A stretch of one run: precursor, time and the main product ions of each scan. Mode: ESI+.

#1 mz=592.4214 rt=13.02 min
556.3992|100 574.4111|62 104.0711|60 557.4056|50 160.0969|40 538.3885|36 89.0602|13 158.0813|13 73.0291|11 80.9486|9 520.3793|8 439.8859|8 539.3889|8 132.0659|7

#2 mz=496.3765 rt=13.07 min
104.1073|100 325.2730|35 184.0732|16 496.3761|13 105.1106|5

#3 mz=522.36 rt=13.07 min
184.0732|100 104.1073|45 504.3434|7 185.0766|5

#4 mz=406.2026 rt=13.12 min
212.1179|100 406.2017|21 213.1214|14 313.1424|9 73.0289|5 195.0914|4

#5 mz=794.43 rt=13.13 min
335.0729|100 261.0370|72 173.0209|49 98.9849|30 355.3199|12 109.0287|9 447.3174|9 744.1846|8 640.3265|7 145.1261|7 201.9746|7

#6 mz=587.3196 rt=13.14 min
327.2889|100 328.2922|24 155.0102|21 95.0860|6

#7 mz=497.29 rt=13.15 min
104.1074|100 325.2733|59 184.0732|17 326.2764|13 105.1106|6

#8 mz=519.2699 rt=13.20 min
195.0028|100 104.1074|40 325.2731|33 459.2859|32 460.2890|19 168.0784|11 184.0733|9 176.9925|6 326.2765|5 92.0994|5

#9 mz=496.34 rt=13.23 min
104.1073|100 325.2732|48 184.0732|16 105.1106|5

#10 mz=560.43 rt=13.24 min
300.2528|100 261.0365|29 301.2567|17 98.9847|15 109.0286|10 163.0600|8 85.1015|4

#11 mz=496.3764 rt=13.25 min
104.1073|100 325.2731|33 184.0731|17 496.3760|14 105.1106|5 86.0969|4

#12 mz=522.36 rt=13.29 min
184.0731|100 104.1073|50 459.3169|24 522.3569|12 185.0767|7 460.3194|7 239.0309|6 281.0417|5 92.0993|5 86.0969|4 504.3429|4

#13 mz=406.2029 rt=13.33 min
212.1180|100 406.2027|23 213.1213|14 313.1443|7 195.0919|5 80.9482|5

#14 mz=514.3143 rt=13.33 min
325.2731|100 326.2766|27 342.3012|12

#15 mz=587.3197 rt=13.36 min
327.2889|100 328.2922|22 155.0103|20 95.0858|6

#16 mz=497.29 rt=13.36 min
104.1073|100 325.2731|54 184.0731|18 326.2766|14 105.1105|6

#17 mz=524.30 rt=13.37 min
184.0732|100 104.1073|49 339.2888|13 506.3599|10 185.0771|8

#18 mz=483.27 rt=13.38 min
311.2576|100 104.1074|38 312.2609|24 184.0731|12 155.0103|5 95.0859|4

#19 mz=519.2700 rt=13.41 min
195.0027|100 459.2832|43 104.1073|38 325.2718|28 460.2876|16 184.0735|11 519.2697|11 168.0782|11 326.2763|5 176.9917|4

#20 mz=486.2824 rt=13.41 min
313.2731|100 104.0708|71 314.2765|22 80.9484|8

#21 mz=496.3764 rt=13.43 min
104.1073|100 325.2732|33 184.0732|16 496.3763|15 105.1105|4 86.0969|4

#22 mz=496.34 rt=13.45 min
104.1073|100 325.2730|50 184.0731|15 105.1105|4

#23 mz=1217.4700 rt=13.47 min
308.1251|100 697.1968|98 679.1874|89 407.1935|84 811.2748|61 280.1308|60 571.2655|40 617.2717|38 731.3502|35 651.1942|30 698.2002|26 669.2037|22 680.1882|21 379.2003|21 589.2754|19 399.2028|19 214.1551|18 812.2806|18

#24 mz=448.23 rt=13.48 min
133.0648|100 297.1327|61 279.1219|14 134.0679|11 298.1372|9 151.0756|5 129.0548|5

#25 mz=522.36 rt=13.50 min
184.0731|100 104.1073|43 522.3582|12 504.3423|6 185.0770|6 168.0780|4

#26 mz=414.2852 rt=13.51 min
267.1223|100 285.1327|60 323.1847|24 268.1255|16 286.1361|10 219.1740|9 149.0596|8 324.1882|5 119.0704|5 341.1950|5

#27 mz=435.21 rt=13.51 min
379.1719|100 380.1784|28 302.0911|18 183.0631|11 258.1018|8 248.0825|8 92.0999|8 80.9485|7 104.0711|6 131.9932|5 274.0601|5 295.2677|5 201.8958|5

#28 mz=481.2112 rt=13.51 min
435.2047|100 104.1073|40 335.1523|31 436.2083|28 184.0733|24 405.1950|15 353.1633|11 341.2698|8 387.1838|8 481.2081|8 336.1549|7 406.1971|4

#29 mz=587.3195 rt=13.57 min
327.2889|100 155.0102|23 328.2924|22 83.0861|4 95.0860|4

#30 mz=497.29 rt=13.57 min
104.1073|100 325.2732|53 184.0732|14 326.2766|12 105.1105|6 451.1771|5

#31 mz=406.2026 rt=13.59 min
212.1180|100 406.2015|25 213.1214|13 313.1447|6

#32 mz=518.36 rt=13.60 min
195.0026|100 459.2854|74 104.1073|60 325.2742|34 460.2881|17 518.3591|17 184.0737|5 86.0973|4

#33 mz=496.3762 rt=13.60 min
104.1073|100 325.2732|32 184.0732|17 496.3760|16 105.1105|5 86.0970|4

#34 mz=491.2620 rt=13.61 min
491.2610|100 184.0732|63 104.1074|3

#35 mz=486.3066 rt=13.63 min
395.2057|100 339.1432|69 173.0807|46 323.1846|46 313.2731|43 267.1223|36 191.0913|34 396.2097|24 340.1474|14 314.2764|13 451.2673|11 219.1744|10 324.1889|9 174.0841|5 379.2459|5 285.1327|5 268.1259|5 149.0595|5

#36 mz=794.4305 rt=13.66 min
355.3202|100 335.0728|31 356.3240|22 261.0372|13 173.0208|12 604.5409|6 92.1065|5 198.9742|5

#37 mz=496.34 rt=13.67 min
104.1073|100 325.2731|47 184.0731|15 105.1105|5

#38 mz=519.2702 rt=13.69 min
195.0026|100 459.2845|41 104.1072|37 325.2732|25 460.2887|17 168.0785|16 326.2762|11 519.2697|9 184.0730|9 89.0602|4 86.0971|4

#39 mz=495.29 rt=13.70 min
104.1073|100 184.0731|15 321.2419|14 247.2053|10 322.2453|5 353.2674|4 229.1946|4

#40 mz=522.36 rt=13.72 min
184.0731|100 104.1073|46 504.3433|6 185.0768|5

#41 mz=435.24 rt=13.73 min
435.2349|100 379.1715|12 302.0923|8 107.9669|3 249.0279|3 187.0526|2 248.0809|2 80.9483|2 303.0939|2 206.0468|2 211.0533|2

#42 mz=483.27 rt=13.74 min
311.2575|100 104.1073|32 312.2607|22 341.2678|12 184.0735|12 155.0109|5 342.2714|4

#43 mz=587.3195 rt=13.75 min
327.2887|100 155.0101|21 328.2920|21 109.1019|4

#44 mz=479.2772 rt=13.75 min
184.0732|100 325.2736|49 104.1072|34 308.3300|20 326.3401|19 155.0104|14 461.4263|7 326.2764|6 259.1690|5 81.0703|5 168.0784|5 80.9484|5 109.1016|4 107.9662|4 445.0943|4

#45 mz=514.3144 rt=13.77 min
325.2729|100 326.2762|24 342.2990|13 198.9744|8 254.2834|6 423.1998|5 92.0999|5

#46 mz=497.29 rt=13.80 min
104.1073|100 325.2730|49 184.0731|15 326.2764|13 105.1106|6

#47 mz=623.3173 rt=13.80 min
283.0186|100 341.3045|34 342.3099|11 265.0074|5 284.0213|4

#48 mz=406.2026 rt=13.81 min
212.1181|100 406.2025|23 213.1214|11 313.1449|5

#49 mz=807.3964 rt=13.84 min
715.3189|100 733.3302|95 263.1418|80 120.0808|64 705.3337|62 302.1532|55 734.3344|42 150.0582|40 716.3207|40 284.1960|33 706.3386|33 492.2639|29 636.3123|27 592.2474|26 804.3798|24 171.1126|23 373.1906|22 687.3262|21

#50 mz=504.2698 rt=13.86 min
461.2265|100 462.2301|24 443.2165|23 195.0027|9 381.2583|6 504.2693|6 311.2590|5 444.2214|5

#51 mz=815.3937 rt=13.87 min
715.3165|100 733.3246|65 705.3340|37 716.3221|37 279.1379|35 120.0808|35 592.2534|34 263.1422|31 706.3388|20 536.2534|19 166.0528|17 318.1480|15 508.2576|14 571.0581|12 205.0637|12 734.3370|11 150.0584|11 361.1929|10

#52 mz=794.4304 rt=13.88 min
355.3202|100 356.3237|26 335.0729|20 173.0208|8 98.9847|8 261.0367|5 604.5363|4

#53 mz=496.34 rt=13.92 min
104.1073|100 325.2730|42 184.0731|15 105.1105|4

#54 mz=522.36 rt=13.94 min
184.0731|100 104.1073|53 522.3642|14 419.2152|9 504.3443|7 185.0765|5 168.0785|4 86.0969|4

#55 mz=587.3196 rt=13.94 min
327.2890|100 328.2929|23 155.0101|19

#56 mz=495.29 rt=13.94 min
104.1073|100 247.2052|16 184.0731|15 219.2104|6 321.2420|6 155.0103|5 229.1950|5 248.2089|5 353.2680|4

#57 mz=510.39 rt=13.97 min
184.0732|100 104.1073|61 492.3432|7 185.0769|5 339.2885|5

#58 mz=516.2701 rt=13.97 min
473.2271|100 474.2303|27 455.2170|23 516.2700|6 326.2772|5 393.2600|5 456.2170|5

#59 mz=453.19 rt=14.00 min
311.2576|100 453.1879|64 312.2610|30 299.2584|5 313.2641|5

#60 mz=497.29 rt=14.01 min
104.1073|100 325.2732|47 184.0732|15 326.2768|11 105.1106|8

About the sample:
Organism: Theonella swinhoei
MS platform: Q Exactive
Preparation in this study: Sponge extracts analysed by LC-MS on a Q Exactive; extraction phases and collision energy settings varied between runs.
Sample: material: sponge tissue
Title: Theonella swinhoei (white chemotype)
Repository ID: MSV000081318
